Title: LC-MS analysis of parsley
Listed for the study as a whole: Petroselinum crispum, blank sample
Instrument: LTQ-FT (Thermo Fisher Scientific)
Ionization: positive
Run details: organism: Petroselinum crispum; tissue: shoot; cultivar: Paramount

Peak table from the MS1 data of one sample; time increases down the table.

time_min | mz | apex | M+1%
101.86 | 1348.9216 | 3.4e4 | -
101.86 | 708.3578 | 3.2e4 | -
101.86 | 839.1645 | 3.2e4 | -
101.89 | 736.4534 | 9.7e4 | 36
101.89 | 775.4652 | 9.5e4 | 38
101.89 | 792.4800 | 9.1e4 | 48
101.89 | 761.4486 | 7.5e4 | 27
101.89 | 778.4645 | 7.2e4 | 32
101.89 | 649.9868 | 6.0e4 | -
101.89 | 517.7179 | 5.7e4 | -
101.89 | 581.5695 | 5.6e4 | -
101.89 | 612.6470 | 5.3e4 | -
101.89 | 529.3049 | 5.3e4 | -
101.89 | 1120.6135 | 4.8e4 | -
101.89 | 750.4328 | 4.7e4 | 48
101.89 | 1122.3616 | 4.1e4 | -
101.89 | 518.8378 | 3.9e4 | -
101.89 | 847.0684 | 3.7e4 | -
101.89 | 613.6919 | 3.0e4 | -
101.89 | 841.1270 | 3.0e4 | -
101.92 | 708.4545 | 4.6e4 | 35
101.92 | 141.6878 | 4.1e4 | -
101.92 | 749.4490 | 3.8e4 | -
101.92 | 708.4723 | 2.8e4 | 67
101.94 | 649.9746 | 7.4e4 | -
101.94 | 580.3279 | 3.7e4 | -
101.94 | 405.2066 | 3.3e4 | -
101.97 | 581.5537 | 8.9e4 | -
101.97 | 526.1711 | 8.1e4 | -
101.97 | 613.8618 | 5.8e4 | -
101.97 | 552.4765 | 4.3e4 | -
101.97 | 441.9861 | 4.3e4 | -
101.97 | 849.9613 | 3.6e4 | -
101.97 | 610.5674 | 3.4e4 | -
102.00 | 796.5231 | 3.4e4 | 35
102.02 | 526.2040 | 3.6e4 | -
102.02 | 581.5964 | 3.5e4 | -
102.04 | 526.2123 | 3.0e4 | -
102.04 | 1118.6786 | 3.0e4 | -
102.04 | 890.5661 | 3.0e4 | -
102.07 | 132.8819 | 3.8e4 | -
102.09 | 667.4061 | 9.7e4 | 23
102.09 | 581.5649 | 7.0e4 | -
102.09 | 575.3295 | 4.6e4 | -
102.09 | 480.4261 | 4.3e4 | -
102.09 | 664.3406 | 3.3e4 | 34
102.12 | 734.4391 | 1.3e5 | 33
102.12 | 717.4233 | 1.3e5 | 25
102.12 | 706.4073 | 8.4e4 | 26
102.12 | 485.2788 | 5.3e4 | -
102.12 | 705.4235 | 4.3e4 | -
102.12 | 664.4393 | 4.2e4 | 37
102.12 | 664.4503 | 3.4e4 | 30
102.15 | 581.5846 | 6.0e4 | -
102.15 | 526.1951 | 5.4e4 | -
102.15 | 668.3869 | 3.6e4 | 48
102.18 | 480.4375 | 4.4e4 | -
102.18 | 736.6632 | 4.3e4 | -
102.18 | 552.5006 | 3.4e4 | -
102.18 | 685.3460 | 2.9e4 | -
102.18 | 442.0035 | 2.9e4 | -
102.20 | 649.9954 | 5.8e4 | -
102.25 | 1074.6506 | 5.2e4 | 47
102.25 | 744.5077 | 4.4e4 | 46
102.28 | 783.4690 | 2.7e4 | -
102.30 | 649.9572 | 5.0e4 | -
102.30 | 736.6146 | 3.1e4 | -
102.32 | 581.5531 | 7.3e4 | -
102.32 | 526.1662 | 7.1e4 | -
102.32 | 649.9649 | 6.3e4 | -
102.32 | 761.4867 | 6.1e4 | 39
102.32 | 613.8593 | 5.5e4 | -
102.32 | 526.1592 | 4.7e4 | -
102.32 | 690.5887 | 4.3e4 | -
102.32 | 552.4759 | 3.8e4 | -
102.32 | 849.9408 | 3.4e4 | -
102.32 | 480.4077 | 2.9e4 | -
102.35 | 752.4497 | 6.5e4 | 43
102.35 | 661.3969 | 5.8e4 | -
102.35 | 686.3301 | 5.3e4 | -
102.35 | 620.4098 | 4.1e4 | 28
102.35 | 620.4050 | 3.8e4 | 52
102.35 | 513.2805 | 3.7e4 | -
102.35 | 620.3147 | 3.0e4 | 64
102.35 | 620.3064 | 2.7e4 | 39
102.38 | 531.3033 | 9.8e4 | -
102.38 | 526.1984 | 8.7e4 | -
102.38 | 604.3452 | 7.8e4 | -
102.38 | 441.2525 | 6.4e4 | -
102.38 | 662.3811 | 5.9e4 | 27
102.38 | 124.0764 | 5.9e4 | -
102.38 | 514.2904 | 4.7e4 | -
102.38 | 673.2218 | 3.8e4 | -
102.38 | 615.7930 | 3.3e4 | -
102.38 | 676.4331 | 3.3e4 | -
102.41 | 625.3055 | 1.1e5 | 28
102.41 | 625.2881 | 7.2e4 | -
102.41 | 641.2606 | 7.2e4 | 20
102.41 | 526.1861 | 5.5e4 | -
102.41 | 581.5728 | 5.5e4 | -
102.41 | 624.3626 | 5.2e4 | -
102.41 | 519.2122 | 5.1e4 | -
102.41 | 1124.1151 | 4.7e4 | -
102.41 | 561.1963 | 4.4e4 | -
102.41 | 481.1345 | 4.2e4 | -
102.41 | 1127.6370 | 4.2e4 | -
102.41 | 641.3172 | 3.8e4 | 34
102.41 | 641.3089 | 3.7e4 | 34
102.41 | 625.3345 | 3.3e4 | -
102.41 | 518.4639 | 2.8e4 | -
102.44 | 644.2990 | 1.1e5 | -
102.44 | 1381.1427 | 4.0e4 | -
102.49 | 1030.6255 | 5.5e4 | 65
102.51 | 866.5453 | 6.1e4 | -
102.51 | 680.4826 | 3.9e4 | -
102.51 | 577.3092 | 3.3e4 | -
102.54 | 470.2690 | 6.4e4 | -
102.56 | 441.9928 | 3.5e4 | -
102.56 | 409.2556 | 3.2e4 | -
102.58 | 729.3524 | 5.6e4 | 35
102.58 | 480.4261 | 5.1e4 | -
102.58 | 613.8647 | 4.3e4 | -
102.58 | 115.2708 | 4.1e4 | -
102.58 | 552.4788 | 3.2e4 | -
102.58 | 576.3758 | 3.1e4 | 44
102.61 | 577.3280 | 1.2e5 | -
102.61 | 590.3428 | 5.0e4 | -
102.61 | 576.3641 | 4.9e4 | 35
102.61 | 397.2258 | 4.7e4 | -
102.61 | 581.3127 | 4.2e4 | 27
102.61 | 576.3726 | 3.3e4 | 40
102.61 | 660.3793 | 3.0e4 | -
102.61 | 352.3214 | 2.9e4 | -
102.64 | 559.3167 | 9.3e4 | -
102.64 | 617.3699 | 8.0e4 | -
102.64 | 632.4062 | 7.7e4 | 25
102.64 | 526.1798 | 7.5e4 | -
102.64 | 649.9829 | 7.2e4 | -
102.64 | 516.9738 | 5.8e4 | -
102.64 | 560.3229 | 5.6e4 | -
102.64 | 613.8740 | 5.3e4 | -
102.64 | 552.4878 | 4.5e4 | -
102.64 | 470.2635 | 4.4e4 | -
102.64 | 659.3811 | 3.6e4 | -
102.64 | 846.0723 | 3.2e4 | -
102.64 | 409.2518 | 3.2e4 | -
102.64 | 483.0722 | 2.9e4 | -
102.64 | 584.2928 | 2.7e4 | 40
102.66 | 843.0979 | 7.8e4 | -
102.66 | 581.5455 | 7.1e4 | -
102.66 | 964.8270 | 6.8e4 | -
102.66 | 649.9600 | 6.6e4 | -
102.66 | 562.9526 | 6.2e4 | -
102.66 | 962.2464 | 6.1e4 | -
102.66 | 750.2052 | 6.1e4 | -
102.66 | 614.7407 | 5.9e4 | -
102.66 | 967.4216 | 5.7e4 | -
102.66 | 959.6793 | 5.5e4 | -
102.66 | 1381.1210 | 5.0e4 | -
102.66 | 747.0895 | 4.7e4 | -
102.66 | 677.0227 | 4.5e4 | -
102.66 | 748.6442 | 4.4e4 | -
102.66 | 590.3252 | 3.8e4 | -
102.66 | 1104.9117 | 3.8e4 | -
102.66 | 563.8348 | 3.6e4 | -
102.66 | 849.9434 | 3.6e4 | -
102.66 | 1125.8742 | 3.5e4 | -
102.66 | 674.4839 | 3.2e4 | -
102.66 | 1343.8864 | 3.0e4 | -
102.66 | 845.0798 | 2.9e4 | -
102.66 | 618.3535 | 2.8e4 | -
102.69 | 597.2877 | 3.2e4 | 26
102.72 | 526.1624 | 6.6e4 | -
102.72 | 613.8549 | 5.6e4 | -
102.72 | 480.4096 | 4.7e4 | -
102.75 | 607.2568 | 8.8e4 | 37
102.75 | 352.3215 | 6.5e4 | 24
102.75 | 986.5975 | 6.3e4 | 50
102.75 | 577.3614 | 5.4e4 | -
102.75 | 592.3558 | 4.0e4 | -
102.77 | 728.4967 | 7.7e4 | 44
102.77 | 680.4824 | 5.4e4 | 38
102.77 | 866.5450 | 5.1e4 | 52
102.77 | 822.5395 | 3.0e4 | 44
102.77 | 1007.5263 | 2.8e4 | 62
102.80 | 526.1433 | 5.3e4 | -
102.80 | 480.3892 | 3.7e4 | -
102.80 | 613.8301 | 3.7e4 | -
102.80 | 690.5559 | 3.6e4 | -
102.82 | 649.9480 | 5.5e4 | -
102.82 | 736.6034 | 4.2e4 | -
102.82 | 533.2877 | 4.0e4 | -
102.82 | 690.5676 | 3.4e4 | -
102.82 | 552.4585 | 3.3e4 | -
102.85 | 526.1521 | 6.4e4 | -
102.85 | 613.8412 | 4.1e4 | -
102.87 | 581.5518 | 7.7e4 | -
102.87 | 526.1666 | 7.1e4 | -
102.87 | 649.9665 | 7.1e4 | -
102.87 | 535.3106 | 7.1e4 | -
102.87 | 613.8584 | 5.9e4 | -
102.87 | 736.6241 | 5.1e4 | -
102.87 | 690.5921 | 4.7e4 | -
102.87 | 562.0731 | 4.5e4 | -
102.87 | 536.3106 | 4.4e4 | -
102.87 | 552.4740 | 4.2e4 | -
102.90 | 942.5705 | 1.3e5 | 57
102.90 | 573.3429 | 1.1e5 | 12
102.90 | 588.3790 | 1.1e5 | 24
102.90 | 533.2899 | 7.7e4 | -
102.90 | 561.3459 | 7.4e4 | -
102.90 | 533.3303 | 6.4e4 | 20
102.90 | 615.3536 | 5.7e4 | -
102.90 | 963.4996 | 5.4e4 | 58
102.90 | 553.2169 | 4.6e4 | -
102.90 | 426.2381 | 4.2e4 | -
102.90 | 600.3592 | 3.6e4 | -
102.90 | 353.1993 | 3.5e4 | -
102.90 | 556.2415 | 3.5e4 | -
102.90 | 534.2859 | 3.3e4 | -
102.90 | 106.4651 | 3.3e4 | -
102.93 | 547.3301 | 1.3e5 | -
102.93 | 533.3005 | 1.1e5 | -
102.93 | 480.3971 | 5.0e4 | -
102.93 | 537.2449 | 4.6e4 | 27
102.93 | 581.5172 | 3.3e4 | -
102.93 | 441.9632 | 2.9e4 | -
102.96 | 649.9872 | 4.8e4 | -
102.96 | 581.5877 | 4.8e4 | -
102.96 | 613.8782 | 4.2e4 | -
102.96 | 480.4301 | 3.7e4 | -
102.96 | 480.4400 | 3.4e4 | -
102.96 | 532.3347 | 3.2e4 | 33
102.96 | 526.1789 | 2.9e4 | -
102.96 | 532.3434 | 2.9e4 | 25
102.98 | 480.4229 | 3.5e4 | -
102.98 | 539.2793 | 3.5e4 | -
103.06 | 529.2721 | 8.4e4 | 20
103.06 | 1003.6091 | 7.5e4 | 70
103.06 | 522.3588 | 6.6e4 | 35
103.06 | 581.5591 | 6.2e4 | -
103.06 | 473.3056 | 5.7e4 | 39
103.06 | 649.9743 | 5.5e4 | -
103.06 | 680.4815 | 4.8e4 | 45
103.06 | 613.8646 | 3.7e4 | -
103.06 | 690.5931 | 3.7e4 | -
103.06 | 536.3742 | 3.1e4 | 34
103.06 | 998.6525 | 2.7e4 | -
103.06 | 397.2377 | 2.7e4 | -
103.09 | 919.4719 | 6.8e4 | -
103.14 | 503.3081 | 1.2e5 | -
103.14 | 555.3112 | 7.7e4 | -
103.14 | 903.4986 | 3.1e4 | 57
103.16 | 581.5796 | 5.4e4 | -
103.16 | 526.1896 | 5.3e4 | -
103.16 | 613.8885 | 3.9e4 | -
103.16 | 480.4342 | 3.7e4 | -
103.16 | 736.6622 | 3.5e4 | -
103.16 | 920.4741 | 3.3e4 | 37
103.19 | 526.1961 | 4.4e4 | -
103.19 | 489.2661 | 3.0e4 | -
103.22 | 503.3033 | 1.2e5 | -
103.22 | 399.2233 | 1.1e5 | 18
103.22 | 541.3166 | 7.7e4 | 20
103.22 | 493.2347 | 7.3e4 | -
103.22 | 529.3165 | 5.7e4 | 19
103.22 | 555.3321 | 5.5e4 | 18
103.22 | 491.2843 | 5.5e4 | 41
103.22 | 517.3193 | 4.4e4 | -
103.22 | 572.3324 | 4.3e4 | -
103.22 | 581.5994 | 4.2e4 | -
103.22 | 493.2223 | 3.7e4 | 24
103.22 | 526.2130 | 3.6e4 | -
103.22 | 309.1730 | 3.3e4 | -
103.24 | 544.3527 | 1.1e5 | 20
103.24 | 581.5904 | 9.3e4 | -
103.24 | 526.2022 | 8.8e4 | -
103.24 | 650.0094 | 8.4e4 | -
103.24 | 488.2632 | 8.1e4 | 49
103.24 | 736.6763 | 6.3e4 | -
103.24 | 613.9002 | 6.3e4 | -
103.24 | 480.4449 | 5.6e4 | -
103.24 | 1381.2213 | 5.4e4 | -
103.24 | 690.6351 | 5.3e4 | -
103.24 | 552.5105 | 4.9e4 | -
103.24 | 559.3298 | 4.6e4 | -
103.24 | 1104.9941 | 4.2e4 | -
103.24 | 442.0112 | 4.2e4 | -
103.24 | 850.0056 | 3.7e4 | -
103.24 | 502.2813 | 3.2e4 | -
103.24 | 409.2715 | 3.0e4 | -
103.24 | 1004.5423 | 2.8e4 | -
103.27 | 581.2981 | 6.4e4 | 18
103.27 | 489.3025 | 4.6e4 | 21
103.31 | 875.4466 | 8.4e4 | 40
103.31 | 597.2722 | 6.3e4 | 26
103.31 | 563.2664 | 5.4e4 | 43
103.40 | 616.4148 | 5.9e4 | -
103.40 | 513.2982 | 4.8e4 | -
103.43 | 526.1696 | 3.4e4 | -
103.46 | 581.5630 | 4.4e4 | -
103.46 | 649.9791 | 4.1e4 | -
103.46 | 526.1780 | 4.0e4 | -
103.46 | 613.8709 | 2.9e4 | -
103.46 | 736.6394 | 2.9e4 | -
103.51 | 655.3772 | 7.1e4 | 47
103.54 | 337.1859 | 3.7e4 | -
103.56 | 736.6623 | 3.3e4 | -
103.56 | 613.8940 | 3.3e4 | -
103.56 | 600.3808 | 3.2e4 | 35
103.56 | 690.6295 | 2.8e4 | -
103.59 | 472.2947 | 1.1e5 | 17
103.59 | 514.3055 | 9.4e4 | 16
103.59 | 337.1865 | 7.0e4 | 12
103.59 | 537.2715 | 4.8e4 | 18
103.59 | 450.2179 | 4.0e4 | 23
103.59 | 500.3263 | 3.7e4 | -
103.59 | 831.4201 | 3.6e4 | 57
103.59 | 205.1953 | 3.6e4 | -
103.59 | 613.9002 | 3.2e4 | -
103.59 | 486.2740 | 3.1e4 | -
103.59 | 533.3141 | 3.0e4 | -
103.59 | 480.4455 | 3.0e4 | -
103.59 | 553.2456 | 2.8e4 | -
103.59 | 355.1971 | 2.7e4 | -
103.62 | 444.2546 | 7.9e4 | -
103.62 | 466.1917 | 4.1e4 | -
103.65 | 599.3709 | 4.5e4 | -
103.65 | 1381.2192 | 3.1e4 | -
103.65 | 444.2450 | 2.9e4 | -
103.68 | 581.5904 | 4.6e4 | -
103.68 | 526.2030 | 4.1e4 | -
103.68 | 613.9087 | 3.0e4 | -
103.68 | 480.4510 | 2.9e4 | -
103.82 | 746.5220 | 5.8e4 | 55
103.82 | 600.3797 | 2.8e4 | -
103.86 | 581.5813 | 4.5e4 | -
103.89 | 649.4111 | 2.9e4 | -
103.89 | 690.6313 | 2.8e4 | -
103.89 | 505.3318 | 2.8e4 | 39
103.92 | 601.4242 | 1.3e5 | 49
103.92 | 661.4112 | 6.6e4 | 48
103.92 | 526.1957 | 4.5e4 | -
103.92 | 650.0033 | 4.1e4 | -
103.95 | 565.4050 | 1.2e5 | 36
103.98 | 581.5671 | 3.9e4 | -
103.98 | 649.9843 | 3.5e4 | -
103.98 | 736.6497 | 2.9e4 | -
103.98 | 613.8753 | 2.9e4 | -
104.01 | 633.4162 | 4.1e4 | -
104.01 | 690.6143 | 3.5e4 | -
104.01 | 1381.1838 | 3.1e4 | -
104.04 | 581.5734 | 5.6e4 | -
104.04 | 649.9917 | 4.9e4 | -
104.07 | 526.1648 | 3.5e4 | -
104.07 | 649.9613 | 3.2e4 | -
104.10 | 400.2369 | 5.0e4 | 15
104.10 | 526.1839 | 3.7e4 | -
104.14 | 722.4370 | 1.3e5 | 31
104.14 | 645.4161 | 4.7e4 | 34
104.21 | 581.5844 | 3.2e4 | -
104.24 | 808.5579 | 3.6e4 | 43
104.31 | 459.3262 | 3.8e4 | 30
104.31 | 931.5412 | 3.7e4 | 56
104.31 | 526.1999 | 3.4e4 | -
104.37 | 650.0043 | 3.4e4 | -
104.41 | 678.4109 | 7.0e4 | 27
104.41 | 581.5918 | 3.9e4 | -
104.41 | 650.0167 | 3.3e4 | -
104.45 | 393.2428 | 5.8e4 | 21
104.45 | 526.2057 | 3.5e4 | -
104.45 | 592.4009 | 3.1e4 | 47
104.48 | 487.3213 | 1.2e5 | 29
104.48 | 1047.6151 | 8.8e4 | 73
104.48 | 411.2534 | 7.6e4 | 24
104.48 | 522.3587 | 6.1e4 | 32
104.48 | 563.3854 | 5.7e4 | 43
104.48 | 606.4161 | 5.2e4 | 46
104.48 | 527.3017 | 4.0e4 | 37
104.57 | 581.5604 | 3.7e4 | -
104.57 | 649.9816 | 3.5e4 | -
104.57 | 613.8703 | 2.8e4 | -
104.64 | 565.4049 | 4.2e4 | 34
104.64 | 601.4289 | 3.4e4 | 58
104.67 | 584.4180 | 5.6e4 | -
104.67 | 371.2218 | 2.9e4 | -
104.78 | 526.1830 | 3.4e4 | -
104.81 | 581.5694 | 3.4e4 | -
104.85 | 282.2791 | 2.8e4 | -
104.88 | 806.5423 | 4.4e4 | 50
104.91 | 728.5234 | 2.8e4 | -
104.95 | 507.3471 | 1.0e5 | -
105.13 | 745.0930 | 6.1e4 | 31
105.19 | 1321.9838 | 2.9e4 | 31
105.29 | 1221.9898 | 3.5e4 | 29
